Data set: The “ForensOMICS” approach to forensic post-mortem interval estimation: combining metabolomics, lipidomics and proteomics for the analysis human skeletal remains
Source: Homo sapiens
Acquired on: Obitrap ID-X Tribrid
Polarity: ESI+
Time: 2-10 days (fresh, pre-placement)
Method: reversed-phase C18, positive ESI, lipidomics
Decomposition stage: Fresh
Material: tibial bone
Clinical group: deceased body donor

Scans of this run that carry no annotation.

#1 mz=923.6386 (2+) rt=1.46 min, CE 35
peaks <- data.frame(mz = c(164.1329, 167.5810, 173.4540, 173.4632, 177.1128, 179.1744, 180.8511, 208.9398, 265.2538, 322.4465, 406.4427, 1016.2059, 1761.0648),
  height = c(174, 195, 525, 999, 338, 211, 184, 232, 233, 239, 234, 243, 240))

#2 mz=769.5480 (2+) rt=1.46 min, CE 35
peaks <- data.frame(mz = c(133.0860, 173.4593, 175.0966, 177.1123, 221.1385, 229.6516, 265.1653, 309.1905, 341.3434, 385.3680, 761.0349, 769.5455, 1048.6477, 1092.6798),
  height = c(903, 999, 84, 480, 296, 93, 81, 79, 136, 102, 107, 209, 108, 79))

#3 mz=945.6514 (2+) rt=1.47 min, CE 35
peaks <- data.frame(mz = c(155.5417, 162.3264, 173.4615, 204.7680, 221.1388, 275.6374, 383.7537, 455.8475, 514.7120, 571.3378, 641.0076, 731.6954, 967.7560),
  height = c(50, 52, 999, 57, 66, 67, 59, 66, 64, 65, 84, 66, 77))

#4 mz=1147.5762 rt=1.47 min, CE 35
peaks <- data.frame(mz = c(127.0865, 143.0816, 171.0768, 267.1867, 365.0751, 439.2063, 510.7244, 547.1548, 754.6527, 762.4708, 780.6901, 878.1554, 1134.9755, 1147.5671),
  height = c(436, 331, 452, 380, 390, 348, 409, 350, 374, 420, 400, 372, 416, 999))

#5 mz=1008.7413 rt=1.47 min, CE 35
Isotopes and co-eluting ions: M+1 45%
peaks <- data.frame(mz = c(103.8761, 121.8684, 127.0871, 133.0856, 143.0814, 149.0824, 171.0766, 177.2027, 225.1588, 289.7968, 592.8327, 673.9991, 801.3256),
  height = c(300, 338, 539, 578, 664, 381, 999, 560, 536, 459, 510, 546, 684))

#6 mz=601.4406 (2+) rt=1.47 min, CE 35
peaks <- data.frame(mz = c(117.0910, 133.0859, 134.0894, 173.4566, 173.4659, 177.1122, 221.1385, 283.1736, 313.3097, 585.4479, 593.4288, 593.9324, 741.4694, 965.7175),
  height = c(89, 859, 155, 999, 272, 308, 194, 91, 97, 95, 98, 94, 84, 89))

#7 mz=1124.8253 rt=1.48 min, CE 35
peaks <- data.frame(mz = c(127.0867, 143.0815, 153.9870, 155.0818, 171.0764, 201.1116, 242.1498, 290.2980, 296.3319, 318.3126, 404.2300, 406.7842, 514.2154, 543.2383),
  height = c(686, 569, 547, 999, 613, 557, 682, 611, 634, 566, 629, 658, 611, 646))

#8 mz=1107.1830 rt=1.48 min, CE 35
peaks <- data.frame(mz = c(111.9430, 122.0949, 129.1024, 160.1056, 162.9527, 171.0763, 273.7697, 348.2695, 359.8306, 1096.3884),
  height = c(377, 395, 703, 531, 495, 999, 635, 686, 692, 688))

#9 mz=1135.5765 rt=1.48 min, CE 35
peaks <- data.frame(mz = c(106.0606, 127.0864, 143.0812, 171.0763, 188.1853, 213.0235, 291.9325, 439.3858, 470.9729, 917.0603, 1106.5148, 1135.5764),
  height = c(117, 274, 173, 225, 189, 196, 180, 243, 206, 262, 307, 999))

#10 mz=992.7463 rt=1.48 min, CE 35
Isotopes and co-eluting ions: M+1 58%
peaks <- data.frame(mz = c(128.9224, 129.1022, 131.9724, 133.0857, 171.0766, 188.1035, 211.9532, 227.7720, 297.2716, 430.1200, 691.9443, 692.7454),
  height = c(579, 626, 523, 613, 999, 933, 681, 672, 756, 784, 843, 903))

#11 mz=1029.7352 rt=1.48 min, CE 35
peaks <- data.frame(mz = c(127.0866, 143.0814, 155.0817, 171.0763, 176.9105, 270.0254, 273.9129, 494.2536, 529.6995, 585.0649, 698.1620, 790.3480, 980.4002, 1017.5141),
  height = c(578, 610, 999, 698, 609, 742, 585, 662, 604, 795, 598, 613, 655, 974))

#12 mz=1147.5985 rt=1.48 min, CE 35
peaks <- data.frame(mz = c(113.8795, 126.9622, 127.0866, 171.0765, 190.0397, 309.3770, 344.0581, 597.1613, 631.7250, 644.1357, 916.8273, 929.8260),
  height = c(595, 552, 900, 999, 733, 786, 773, 915, 877, 858, 828, 838))

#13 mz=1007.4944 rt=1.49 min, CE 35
peaks <- data.frame(mz = c(110.0720, 118.8499, 127.0143, 135.8739, 140.8422, 171.0765, 173.1140, 181.9830, 197.1279, 330.3013, 460.8069, 462.6777, 790.7654, 832.5842),
  height = c(350, 355, 418, 490, 497, 999, 703, 527, 677, 754, 676, 741, 647, 679))

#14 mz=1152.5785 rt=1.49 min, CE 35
peaks <- data.frame(mz = c(127.0867, 150.0105, 171.0766, 290.2165, 362.8620, 453.4127, 467.5727, 497.7295, 580.9428, 738.0830, 824.9854, 1011.1214, 1034.5005, 1152.5946),
  height = c(307, 169, 322, 199, 173, 216, 187, 196, 199, 200, 215, 223, 220, 999))

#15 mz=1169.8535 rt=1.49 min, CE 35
peaks <- data.frame(mz = c(127.0865, 133.0859, 155.0814, 171.0765, 177.1127, 213.9518, 222.1602, 271.6973, 321.2317, 339.7302, 341.3431, 385.3672, 701.8668, 1169.8538),
  height = c(173, 312, 119, 141, 151, 109, 133, 107, 143, 126, 162, 134, 144, 999))

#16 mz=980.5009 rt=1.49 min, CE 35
peaks <- data.frame(mz = c(115.0866, 121.0458, 127.0866, 129.1020, 171.0766, 174.8686, 427.3088, 600.5239, 693.3511, 961.2662),
  height = c(331, 297, 651, 443, 999, 370, 515, 452, 516, 561))

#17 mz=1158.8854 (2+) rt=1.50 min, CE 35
peaks <- data.frame(mz = c(171.0765, 173.4528, 173.4622, 268.1295, 292.3474, 416.6906, 511.6089, 586.4297, 646.3455, 675.3152, 1137.8087, 1140.8724, 1152.9005, 1541.7761),
  height = c(117, 195, 999, 77, 75, 70, 65, 70, 62, 70, 78, 68, 106, 87))

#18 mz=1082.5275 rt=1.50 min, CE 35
peaks <- data.frame(mz = c(115.0867, 127.0866, 133.0858, 140.8325, 155.0815, 158.9769, 167.0813, 171.0763, 181.8482, 285.9186, 377.1952, 779.0485, 814.8905, 983.9155),
  height = c(346, 999, 794, 394, 666, 415, 443, 622, 534, 501, 494, 650, 562, 656))

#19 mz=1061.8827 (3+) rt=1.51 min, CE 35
peaks <- data.frame(mz = c(171.0766, 173.4527, 173.4620, 242.1500, 370.1883, 426.2468, 1021.4731, 1041.4999, 1044.5132, 1051.0104, 1055.8628, 1057.7581, 1085.5454, 1747.6780),
  height = c(147, 152, 999, 78, 76, 87, 78, 85, 73, 81, 75, 105, 71, 83))

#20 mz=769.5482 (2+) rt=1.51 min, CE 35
peaks <- data.frame(mz = c(133.0860, 161.1166, 173.4586, 177.1124, 221.1378, 341.3430, 385.3688, 458.8224, 522.5466, 571.2501, 702.0094, 769.5474, 985.5344, 989.4568),
  height = c(660, 91, 999, 409, 131, 92, 98, 95, 93, 91, 99, 106, 96, 96))

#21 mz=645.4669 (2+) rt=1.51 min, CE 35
peaks <- data.frame(mz = c(133.0860, 134.0892, 173.4532, 173.4625, 177.1122, 178.1156, 199.1254, 221.1388, 309.1915, 313.3107, 812.4936, 965.7262, 1053.7610, 1097.8003),
  height = c(999, 133, 225, 757, 424, 123, 99, 378, 101, 108, 106, 115, 118, 108))

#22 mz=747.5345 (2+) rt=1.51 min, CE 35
peaks <- data.frame(mz = c(133.0860, 134.0893, 173.4543, 173.4638, 177.1122, 221.1385, 423.1710, 582.2585, 749.0453, 749.3878, 749.5391, 1075.0624, 1187.7374, 1488.4905),
  height = c(966, 184, 474, 731, 433, 237, 129, 156, 367, 340, 999, 139, 129, 129))

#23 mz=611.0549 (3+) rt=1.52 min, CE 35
peaks <- data.frame(mz = c(173.4606, 177.1122, 199.1252, 207.6389, 221.1387, 243.1514, 246.9970, 264.7054, 283.1758, 747.5841, 767.4702, 872.5421, 1082.5778, 1615.0051),
  height = c(999, 379, 173, 66, 245, 94, 65, 64, 97, 61, 87, 71, 64, 60))

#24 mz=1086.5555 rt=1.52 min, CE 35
peaks <- data.frame(mz = c(115.0868, 127.0866, 129.1021, 143.0817, 155.0814, 171.0767, 176.8779, 224.0242, 250.1868, 294.0206, 445.2829, 454.7418, 624.6834, 1086.5453),
  height = c(93, 171, 123, 129, 157, 229, 114, 107, 116, 136, 130, 138, 122, 999))

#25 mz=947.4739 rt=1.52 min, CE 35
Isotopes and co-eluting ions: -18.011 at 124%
peaks <- data.frame(mz = c(127.0866, 129.1022, 155.0819, 171.0766, 226.1188, 237.1371, 344.6914, 418.9130, 502.3946, 635.9084, 686.1757, 859.3093, 927.7755, 947.4800),
  height = c(465, 306, 371, 406, 209, 197, 210, 203, 205, 205, 202, 232, 219, 999))

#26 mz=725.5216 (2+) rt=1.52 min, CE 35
peaks <- data.frame(mz = c(133.0859, 167.7997, 173.4592, 177.1121, 186.1184, 214.3335, 221.1388, 341.3430, 385.3699, 434.2239, 633.7651, 727.3742, 913.4066, 1248.3499),
  height = c(595, 66, 999, 230, 72, 66, 173, 102, 80, 68, 74, 186, 74, 72))

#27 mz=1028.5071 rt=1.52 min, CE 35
peaks <- data.frame(mz = c(120.0809, 129.1023, 136.0298, 143.0814, 171.0768, 188.1038, 226.1189, 228.1338, 500.2852, 795.1260, 996.4871),
  height = c(430, 793, 354, 915, 999, 505, 732, 420, 601, 588, 737))

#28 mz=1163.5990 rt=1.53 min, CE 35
peaks <- data.frame(mz = c(129.1023, 143.0823, 155.0815, 171.0765, 181.8868, 213.1057, 222.1814, 226.1197, 460.8681, 502.3166, 529.8173, 630.8071, 657.2974, 1083.7201),
  height = c(737, 532, 999, 788, 611, 535, 536, 654, 700, 633, 608, 658, 632, 647))

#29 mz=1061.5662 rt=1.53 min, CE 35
peaks <- data.frame(mz = c(127.0868, 129.1024, 143.0815, 155.0820, 170.0755, 171.0763, 242.1503, 268.1288, 274.8622, 285.6858, 426.2486, 438.9252, 491.3486, 1046.9855),
  height = c(601, 702, 529, 754, 491, 999, 594, 471, 544, 475, 776, 507, 530, 585))

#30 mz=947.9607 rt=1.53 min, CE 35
peaks <- data.frame(mz = c(120.0810, 127.0864, 155.0813, 169.1335, 171.0765, 185.0927, 239.2833, 242.1122, 262.7821, 272.8338, 274.9102, 404.1615, 784.8801, 947.9731),
  height = c(116, 210, 247, 120, 262, 101, 108, 109, 101, 113, 106, 101, 148, 999))

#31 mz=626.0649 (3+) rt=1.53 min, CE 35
peaks <- data.frame(mz = c(173.4500, 173.4568, 173.4651, 173.4711, 177.1122, 199.1252, 221.1388, 283.1762, 305.5835, 353.2167, 534.8349, 752.9225, 933.6879, 1635.8983),
  height = c(150, 999, 319, 155, 560, 153, 233, 163, 116, 122, 111, 115, 109, 115))

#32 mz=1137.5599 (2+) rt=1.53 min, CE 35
peaks <- data.frame(mz = c(171.0766, 173.4615, 241.6169, 242.1510, 243.8124, 268.1297, 353.1825, 416.1970, 436.3936, 513.6931, 516.3000, 594.7952, 1137.5605, 1160.9193),
  height = c(158, 835, 66, 61, 61, 80, 65, 59, 58, 60, 59, 67, 999, 72))

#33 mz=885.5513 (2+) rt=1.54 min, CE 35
peaks <- data.frame(mz = c(155.0814, 169.1338, 171.0763, 173.4569, 173.4664, 189.8599, 221.1385, 226.1193, 268.1295, 355.3391, 374.1397, 786.0098, 821.4300, 870.4125),
  height = c(134, 140, 127, 999, 184, 90, 100, 103, 95, 89, 94, 93, 98, 92))

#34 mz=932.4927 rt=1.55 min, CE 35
peaks <- data.frame(mz = c(115.0866, 122.8764, 127.0868, 129.1021, 133.0862, 155.0816, 158.2063, 171.0767, 321.9611, 491.4697, 519.6547, 751.8572, 831.4349, 932.4880),
  height = c(183, 169, 210, 288, 218, 475, 186, 423, 246, 239, 244, 270, 296, 999))

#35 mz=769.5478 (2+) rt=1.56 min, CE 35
peaks <- data.frame(mz = c(133.0859, 173.4559, 173.4655, 175.0973, 177.1123, 199.1255, 221.1388, 226.1185, 327.2013, 341.3435, 385.3679, 769.5447, 960.5983, 1256.8959),
  height = c(999, 798, 340, 85, 485, 110, 210, 114, 95, 191, 120, 118, 83, 103))

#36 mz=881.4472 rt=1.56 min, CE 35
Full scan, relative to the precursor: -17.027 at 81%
peaks <- data.frame(mz = c(127.0866, 129.1024, 143.0816, 155.0818, 169.1334, 171.0768, 242.1505, 459.0939, 549.1804, 703.3508, 703.8526, 840.6013, 872.4277, 881.4529),
  height = c(244, 188, 118, 221, 131, 319, 144, 139, 122, 158, 157, 131, 163, 999))

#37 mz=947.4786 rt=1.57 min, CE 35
peaks <- data.frame(mz = c(115.0865, 127.0865, 143.0817, 151.8557, 155.0817, 171.0769, 318.7882, 387.7144, 426.5070, 464.9622, 465.1147, 520.2150, 915.4701, 947.4871),
  height = c(142, 234, 138, 103, 177, 116, 132, 147, 139, 131, 150, 149, 146, 999))

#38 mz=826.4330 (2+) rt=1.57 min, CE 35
peaks <- data.frame(mz = c(143.0818, 155.0817, 169.1335, 171.0767, 173.4539, 173.4635, 226.1190, 242.1501, 268.1299, 826.4351, 1142.1598, 1146.4659, 1392.7301, 1605.0471),
  height = c(89, 155, 97, 195, 377, 809, 120, 133, 112, 999, 98, 100, 99, 101))

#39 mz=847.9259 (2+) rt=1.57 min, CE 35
peaks <- data.frame(mz = c(155.0817, 169.1338, 171.0766, 173.4542, 173.4637, 190.5625, 226.1187, 331.7782, 493.2815, 656.3162, 685.3343, 845.1553, 847.9349, 1208.1740),
  height = c(113, 126, 263, 600, 852, 86, 146, 93, 96, 128, 105, 94, 999, 95))

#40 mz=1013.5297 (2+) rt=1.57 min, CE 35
peaks <- data.frame(mz = c(163.1544, 169.1345, 171.0763, 171.7991, 173.4538, 173.4634, 226.1182, 476.1227, 486.7364, 956.4606, 981.9928, 1003.9880, 1004.5170, 1235.0902),
  height = c(100, 89, 262, 83, 480, 999, 100, 103, 97, 96, 122, 102, 141, 131))

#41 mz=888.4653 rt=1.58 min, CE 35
peaks <- data.frame(mz = c(127.0865, 129.1022, 133.0860, 155.0815, 169.1343, 171.0765, 177.1119, 226.1184, 242.1502, 264.9232, 535.2609, 596.9306, 622.1838, 888.4553),
  height = c(294, 199, 371, 267, 140, 228, 149, 152, 163, 161, 176, 165, 188, 999))

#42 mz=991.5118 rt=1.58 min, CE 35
peaks <- data.frame(mz = c(127.0863, 129.1023, 143.0820, 169.1336, 171.0766, 226.1189, 266.1133, 302.8271, 676.8566, 809.3793, 823.5947, 889.2870, 891.8692, 991.5171),
  height = c(119, 110, 131, 155, 206, 137, 105, 105, 99, 95, 99, 99, 100, 999))

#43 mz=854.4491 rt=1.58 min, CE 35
peaks <- data.frame(mz = c(120.0807, 127.0865, 129.1022, 155.0818, 169.1332, 171.0765, 226.1189, 268.1293, 282.1447, 285.1552, 339.1669, 377.2068, 746.3586, 854.4474),
  height = c(132, 191, 165, 195, 138, 149, 138, 100, 115, 99, 150, 101, 112, 999))

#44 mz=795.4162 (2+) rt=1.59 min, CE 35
peaks <- data.frame(mz = c(155.0814, 169.1333, 171.0765, 173.4523, 173.4626, 226.1188, 242.1506, 268.1292, 285.1555, 590.3376, 697.3568, 708.3681, 731.3724, 795.4150),
  height = c(178, 110, 87, 79, 424, 99, 82, 99, 86, 89, 116, 73, 85, 999))

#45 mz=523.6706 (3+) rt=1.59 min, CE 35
peaks <- data.frame(mz = c(133.0859, 155.0992, 173.4549, 173.4645, 177.1122, 199.1255, 221.1385, 282.1452, 283.1729, 382.7990, 459.1991, 795.5920, 981.4910, 1309.3193),
  height = c(999, 105, 443, 409, 400, 224, 455, 139, 88, 88, 108, 94, 97, 101))

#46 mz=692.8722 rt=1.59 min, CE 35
peaks <- data.frame(mz = c(86.0599, 86.0963, 110.0712, 127.0865, 129.1024, 133.0861, 155.0816, 169.0975, 169.1335, 197.9169, 226.1185, 242.1496, 254.1152, 265.2507),
  height = c(710, 428, 379, 904, 645, 526, 999, 366, 678, 316, 452, 318, 647, 359))

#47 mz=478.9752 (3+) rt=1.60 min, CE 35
peaks <- data.frame(mz = c(127.0863, 133.0859, 155.0815, 173.4598, 177.1123, 199.1251, 221.1382, 243.1515, 283.1751, 295.0347, 337.7820, 401.5258, 439.5766, 885.1991),
  height = c(70, 583, 67, 999, 278, 94, 196, 110, 84, 74, 72, 76, 65, 70))

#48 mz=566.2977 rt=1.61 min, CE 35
peaks <- data.frame(mz = c(86.0601, 89.0598, 127.0865, 128.0705, 129.1023, 141.1022, 145.8833, 155.0817, 169.1337, 183.1495, 197.1286, 226.1192, 254.1140, 566.3000),
  height = c(384, 330, 452, 210, 448, 212, 181, 445, 271, 201, 258, 198, 196, 999))

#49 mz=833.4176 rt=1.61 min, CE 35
peaks <- data.frame(mz = c(89.0597, 127.0865, 129.1021, 155.0817, 171.0763, 181.0981, 465.2485, 511.3820, 558.7109, 596.0068, 716.3244, 753.8862, 757.3311, 833.4066),
  height = c(224, 340, 234, 353, 298, 256, 175, 201, 177, 168, 170, 214, 212, 999))

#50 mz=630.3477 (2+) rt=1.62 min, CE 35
peaks <- data.frame(mz = c(127.0865, 129.1022, 133.0859, 141.1020, 155.0815, 169.1335, 173.4611, 226.1186, 254.1500, 268.1294, 339.1669, 630.3444, 723.4283, 990.5227),
  height = c(207, 153, 112, 103, 207, 175, 999, 242, 111, 138, 105, 771, 123, 111))

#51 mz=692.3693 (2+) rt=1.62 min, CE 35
peaks <- data.frame(mz = c(127.0865, 133.0861, 155.0816, 173.4607, 226.1187, 242.1503, 254.1140, 268.1301, 339.1673, 339.2041, 351.1670, 628.3129, 675.3795, 692.3740),
  height = c(99, 95, 97, 491, 120, 78, 90, 81, 71, 84, 72, 82, 243, 999))

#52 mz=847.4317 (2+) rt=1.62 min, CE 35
peaks <- data.frame(mz = c(147.3594, 171.0769, 173.4621, 226.1193, 269.1138, 297.1927, 326.1349, 339.2028, 423.1877, 494.2260, 551.2481, 719.3405, 776.3570, 847.4419),
  height = c(86, 69, 207, 104, 63, 95, 139, 59, 70, 111, 150, 128, 83, 999))

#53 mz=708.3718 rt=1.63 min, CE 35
peaks <- data.frame(mz = c(86.0606, 89.0602, 127.0876, 129.1030, 155.0828, 169.1349, 171.0772, 226.1207, 254.1144, 254.1512, 268.1314, 353.1837, 538.3022, 621.2990),
  height = c(956, 557, 954, 521, 999, 750, 465, 638, 435, 441, 527, 432, 532, 483))

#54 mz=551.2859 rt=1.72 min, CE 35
peaks <- data.frame(mz = c(72.0808, 89.0598, 100.0869, 112.0870, 127.0868, 128.0706, 129.1024, 133.0860, 155.0818, 254.1141, 310.1401, 344.1382, 423.2241, 551.2859),
  height = c(154, 278, 313, 182, 232, 380, 292, 137, 150, 153, 282, 127, 162, 999))

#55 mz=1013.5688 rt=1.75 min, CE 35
peaks <- data.frame(mz = c(137.8395, 175.1395, 178.9608, 309.1539, 378.4620, 383.0753, 404.7103, 457.5476, 901.4373, 1013.5630),
  height = c(15, 17, 16, 18, 20, 18, 21, 23, 20, 999))

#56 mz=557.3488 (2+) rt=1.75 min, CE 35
peaks <- data.frame(mz = c(105.0698, 121.0648, 133.0860, 165.0913, 173.4552, 173.4642, 177.1123, 221.1390, 269.1543, 334.3294, 407.7573, 446.8586, 886.2640, 992.5989),
  height = c(747, 288, 999, 121, 324, 243, 268, 172, 97, 95, 97, 124, 131, 174))

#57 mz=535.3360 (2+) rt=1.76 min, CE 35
peaks <- data.frame(mz = c(105.0699, 121.0648, 133.0860, 165.0914, 169.1341, 173.4576, 177.1122, 221.1387, 243.1531, 269.1551, 491.2623, 652.4106, 931.5388, 948.5732),
  height = c(999, 334, 598, 105, 77, 525, 314, 112, 88, 103, 89, 75, 92, 207))

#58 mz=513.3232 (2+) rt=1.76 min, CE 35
peaks <- data.frame(mz = c(105.0699, 121.0648, 133.0860, 165.0912, 173.4540, 173.4635, 177.1123, 221.1388, 269.1543, 327.2026, 328.2054, 496.3934, 904.5475, 905.5548),
  height = c(999, 330, 509, 84, 147, 285, 362, 113, 181, 131, 149, 133, 366, 97))

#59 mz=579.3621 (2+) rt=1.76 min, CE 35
peaks <- data.frame(mz = c(121.0648, 133.0860, 173.4600, 177.1123, 221.1386, 269.1535, 480.2566, 612.9020, 655.5416, 759.4583, 828.5179, 876.6706, 890.0826, 1036.6259),
  height = c(410, 944, 999, 477, 225, 167, 100, 113, 108, 103, 109, 115, 94, 162))

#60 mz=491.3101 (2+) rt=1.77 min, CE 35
peaks <- data.frame(mz = c(105.0699, 121.0648, 133.0860, 147.0805, 165.0912, 173.4585, 177.1123, 199.1258, 221.1387, 225.1268, 269.1538, 591.3593, 843.4958, 860.5216),
  height = c(999, 317, 361, 67, 70, 460, 212, 59, 62, 58, 72, 56, 102, 333))

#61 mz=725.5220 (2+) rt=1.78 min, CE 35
peaks <- data.frame(mz = c(133.0860, 147.3624, 173.4610, 177.1123, 199.1257, 221.1386, 265.1651, 341.3425, 353.2186, 385.3688, 717.5115, 725.5198, 828.5158, 916.5670),
  height = c(999, 138, 317, 554, 126, 252, 116, 184, 125, 119, 116, 129, 112, 155))

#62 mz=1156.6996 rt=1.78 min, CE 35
peaks <- data.frame(mz = c(107.8969, 118.8799, 133.0697, 133.0860, 139.0750, 147.0809, 184.1731, 186.8402, 225.1282, 298.3714, 373.2182, 478.9251, 925.6050, 1156.7031),
  height = c(215, 205, 215, 832, 245, 384, 266, 277, 770, 290, 687, 378, 339, 999))

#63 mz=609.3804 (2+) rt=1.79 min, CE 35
peaks <- data.frame(mz = c(121.0646, 129.1021, 133.0860, 147.0805, 173.4587, 177.1125, 225.1277, 269.1538, 373.2174, 609.3826, 992.5966, 1079.6404, 1096.6636, 1097.6686),
  height = c(257, 150, 638, 280, 866, 203, 382, 175, 137, 186, 212, 143, 999, 183))

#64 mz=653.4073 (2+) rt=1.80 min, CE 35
peaks <- data.frame(mz = c(121.0649, 131.0857, 133.0860, 147.0807, 173.4538, 173.4630, 177.1124, 221.1387, 225.1278, 227.2009, 269.1539, 373.2165, 1080.6497, 1184.7134),
  height = c(249, 210, 926, 399, 359, 999, 391, 295, 654, 730, 264, 192, 234, 903))

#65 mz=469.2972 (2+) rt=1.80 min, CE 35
peaks <- data.frame(mz = c(105.0698, 121.0648, 129.1022, 133.0860, 165.0911, 173.4607, 177.1123, 221.1389, 269.1534, 283.1756, 284.1794, 452.3678, 799.4721, 816.4960),
  height = c(999, 293, 69, 500, 120, 519, 168, 79, 66, 144, 88, 150, 145, 290))

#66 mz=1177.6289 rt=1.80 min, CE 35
peaks <- data.frame(mz = c(111.0688, 142.9123, 163.1364, 194.8875, 196.1927, 215.8997, 267.2666, 313.7161, 641.3555, 663.3400, 860.9262, 1177.6263),
  height = c(68, 88, 105, 116, 98, 118, 115, 135, 130, 145, 135, 999))

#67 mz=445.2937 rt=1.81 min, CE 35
peaks <- data.frame(mz = c(70.0652, 72.0807, 82.8866, 86.0602, 86.0966, 115.0867, 120.0808, 128.0708, 129.1026, 342.7219, 344.1174, 356.4370, 427.0337, 445.2912),
  height = c(785, 514, 399, 420, 999, 602, 386, 996, 510, 431, 356, 367, 362, 550))

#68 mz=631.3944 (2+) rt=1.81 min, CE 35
peaks <- data.frame(mz = c(121.0648, 133.0860, 147.0806, 173.4531, 173.4626, 177.1124, 221.1386, 225.1277, 227.2010, 251.1435, 269.1544, 373.2182, 1140.6893, 1141.6866),
  height = c(306, 826, 269, 169, 587, 417, 178, 603, 460, 142, 177, 173, 999, 210))

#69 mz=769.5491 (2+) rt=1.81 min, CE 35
peaks <- data.frame(mz = c(133.0860, 147.3600, 173.4614, 177.1123, 199.1253, 221.1387, 283.1760, 341.3425, 385.3701, 761.0347, 761.5344, 769.5474, 960.5894, 1004.6233),
  height = c(999, 112, 259, 459, 114, 363, 93, 139, 94, 88, 111, 204, 103, 104))

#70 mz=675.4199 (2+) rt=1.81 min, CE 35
peaks <- data.frame(mz = c(121.0648, 131.0857, 133.0860, 147.0806, 173.4604, 177.1123, 199.1256, 221.1384, 225.1278, 227.2009, 269.1544, 373.2181, 1228.7429, 1229.7469),
  height = c(163, 85, 698, 218, 526, 374, 143, 182, 396, 999, 118, 145, 490, 85))

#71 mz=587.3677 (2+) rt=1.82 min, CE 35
peaks <- data.frame(mz = c(121.0648, 133.0860, 147.0806, 173.4554, 173.4649, 177.1123, 225.1279, 227.2014, 269.1541, 373.2180, 948.5795, 1035.6130, 1052.6371, 1053.6426),
  height = c(234, 588, 206, 548, 356, 290, 392, 116, 158, 144, 154, 188, 999, 163))

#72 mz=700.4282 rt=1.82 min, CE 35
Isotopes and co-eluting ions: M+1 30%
peaks <- data.frame(mz = c(87.0447, 89.0604, 105.0707, 121.0658, 131.0866, 133.0870, 147.0818, 177.1137, 221.1402, 225.1294, 269.1562, 313.1833, 683.4068, 700.4335),
  height = c(181, 978, 999, 692, 103, 884, 131, 278, 87, 127, 422, 96, 287, 220))

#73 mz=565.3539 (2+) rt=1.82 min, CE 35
peaks <- data.frame(mz = c(121.0649, 131.0858, 133.0860, 147.0806, 173.4566, 173.4656, 177.1124, 225.1276, 353.2168, 373.2173, 904.5476, 991.5847, 1008.6105, 1009.6155),
  height = c(147, 89, 357, 164, 625, 141, 184, 225, 89, 163, 129, 191, 999, 100))

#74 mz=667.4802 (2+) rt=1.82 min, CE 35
peaks <- data.frame(mz = c(133.0860, 173.4581, 177.1122, 199.1259, 221.1383, 313.3098, 357.3386, 377.0108, 458.5332, 551.5033, 811.4936, 960.5907, 1097.8022, 1189.7797),
  height = c(999, 930, 472, 116, 333, 252, 136, 156, 113, 113, 113, 112, 129, 116))

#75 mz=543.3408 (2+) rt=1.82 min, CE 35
peaks <- data.frame(mz = c(105.0698, 121.0647, 133.0860, 147.0804, 173.4616, 177.1122, 225.1276, 269.1539, 373.2171, 860.5203, 947.5582, 964.5847, 965.5888, 1083.7742),
  height = c(999, 70, 141, 58, 332, 87, 102, 31, 30, 57, 57, 340, 54, 29))

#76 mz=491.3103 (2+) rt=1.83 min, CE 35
peaks <- data.frame(mz = c(105.0698, 121.0647, 133.0860, 147.3366, 147.3557, 147.3666, 147.3766, 173.4538, 173.4632, 177.1123, 199.1260, 221.1388, 362.2236, 860.5219),
  height = c(999, 234, 396, 143, 275, 132, 113, 168, 413, 319, 111, 137, 228, 294))

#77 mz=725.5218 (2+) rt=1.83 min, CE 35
peaks <- data.frame(mz = c(133.0860, 171.8770, 173.4605, 177.1122, 199.1257, 210.4076, 221.1386, 336.8670, 341.3422, 406.9130, 518.6841, 528.9927, 644.7167, 851.8156),
  height = c(471, 70, 999, 169, 96, 74, 144, 85, 108, 97, 84, 81, 84, 82))

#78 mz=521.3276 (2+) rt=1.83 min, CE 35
peaks <- data.frame(mz = c(105.0698, 121.0648, 133.0860, 147.0805, 173.4556, 173.4651, 177.1120, 225.1277, 269.1534, 504.3121, 816.4971, 903.5322, 920.5566, 921.5610),
  height = c(999, 53, 194, 82, 139, 80, 40, 79, 42, 31, 47, 116, 353, 74))

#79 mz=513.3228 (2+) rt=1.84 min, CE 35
peaks <- data.frame(mz = c(105.0698, 121.0648, 133.0861, 173.4562, 173.4657, 177.1120, 184.0746, 221.1386, 327.2022, 328.2057, 496.3941, 496.9830, 584.5811, 634.9907),
  height = c(430, 106, 362, 999, 392, 236, 97, 182, 153, 184, 111, 110, 84, 93))

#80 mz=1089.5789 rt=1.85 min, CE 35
peaks <- data.frame(mz = c(104.0631, 116.9729, 159.9390, 283.8721, 1067.3625, 1089.5778),
  height = c(46, 51, 69, 96, 87, 999))

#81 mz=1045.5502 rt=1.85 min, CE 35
peaks <- data.frame(mz = c(109.0368, 197.1257, 262.7728, 754.2150, 1045.5513),
  height = c(62, 75, 104, 125, 999))

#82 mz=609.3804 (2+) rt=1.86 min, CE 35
peaks <- data.frame(mz = c(121.0648, 133.0860, 147.0805, 173.4538, 173.4625, 177.1124, 225.1277, 227.2009, 269.1544, 373.2172, 992.5978, 1079.6389, 1096.6630, 1097.6664),
  height = c(242, 647, 195, 94, 407, 282, 348, 509, 93, 148, 145, 157, 999, 182))

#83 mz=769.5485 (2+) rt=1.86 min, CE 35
peaks <- data.frame(mz = c(133.0860, 173.4605, 177.1123, 199.1253, 221.1387, 229.6516, 341.3426, 353.2171, 385.3694, 761.5346, 769.5470, 960.6027, 1169.8567, 1256.8973),
  height = c(999, 447, 603, 100, 339, 85, 196, 88, 124, 135, 136, 86, 81, 81))

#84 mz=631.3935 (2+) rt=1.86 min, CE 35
peaks <- data.frame(mz = c(121.0648, 131.0856, 133.0859, 147.0803, 173.4612, 177.1121, 221.1384, 225.1275, 227.2007, 269.1531, 1001.5734, 1123.6693, 1140.6890, 1141.6985),
  height = c(196, 105, 637, 204, 999, 239, 172, 303, 956, 153, 102, 126, 772, 185))

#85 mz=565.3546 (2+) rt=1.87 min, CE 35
peaks <- data.frame(mz = c(121.0647, 131.0854, 133.0860, 147.0804, 173.4581, 177.1125, 223.1121, 225.1278, 227.2012, 269.1538, 904.5503, 991.5856, 1008.6109, 1009.6089),
  height = c(212, 105, 477, 184, 580, 147, 86, 340, 124, 112, 140, 121, 999, 199))

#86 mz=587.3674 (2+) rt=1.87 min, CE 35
peaks <- data.frame(mz = c(121.0650, 133.0859, 147.0805, 173.4610, 177.1123, 221.1388, 225.1277, 227.2011, 269.1537, 373.2181, 948.5734, 1035.6086, 1052.6366, 1053.6411),
  height = c(103, 512, 216, 501, 138, 97, 298, 256, 85, 82, 196, 109, 999, 155))

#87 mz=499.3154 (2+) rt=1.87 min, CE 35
peaks <- data.frame(mz = c(105.0698, 121.0647, 131.0854, 133.0858, 147.0804, 173.4568, 173.4662, 177.1122, 225.1275, 269.1540, 373.2178, 859.5051, 876.5304, 877.5345),
  height = c(999, 54, 35, 150, 72, 145, 35, 66, 93, 60, 32, 75, 246, 58))

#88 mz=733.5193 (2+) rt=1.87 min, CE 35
peaks <- data.frame(mz = c(133.0860, 134.0892, 173.4560, 173.4656, 175.0968, 177.1123, 199.1252, 221.1387, 243.1524, 313.3108, 357.3369, 358.3419, 447.3516, 1273.9135),
  height = c(999, 139, 563, 193, 71, 464, 153, 165, 103, 89, 81, 95, 78, 73))

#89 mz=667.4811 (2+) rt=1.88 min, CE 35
peaks <- data.frame(mz = c(131.0705, 133.0859, 155.0992, 173.4599, 177.1123, 199.1257, 221.1387, 313.3109, 353.2184, 357.3379, 397.2450, 659.4677, 811.4909, 1008.7424),
  height = c(87, 999, 71, 425, 435, 119, 318, 135, 101, 90, 73, 80, 73, 79))

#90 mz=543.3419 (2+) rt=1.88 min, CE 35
peaks <- data.frame(mz = c(105.0698, 106.0733, 121.0648, 133.0859, 147.0804, 173.4579, 177.1121, 225.1277, 269.1533, 373.2171, 860.5215, 947.5585, 964.5847, 965.5889),
  height = c(999, 30, 58, 142, 54, 243, 50, 114, 29, 36, 44, 85, 337, 62))

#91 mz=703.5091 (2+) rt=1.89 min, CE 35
peaks <- data.frame(mz = c(131.0702, 133.0859, 173.4585, 177.1123, 207.6383, 217.2566, 221.1385, 223.6188, 265.1642, 283.1753, 353.2162, 686.5151, 960.5911, 1324.6432),
  height = c(90, 999, 951, 506, 91, 85, 151, 85, 86, 85, 85, 114, 117, 93))
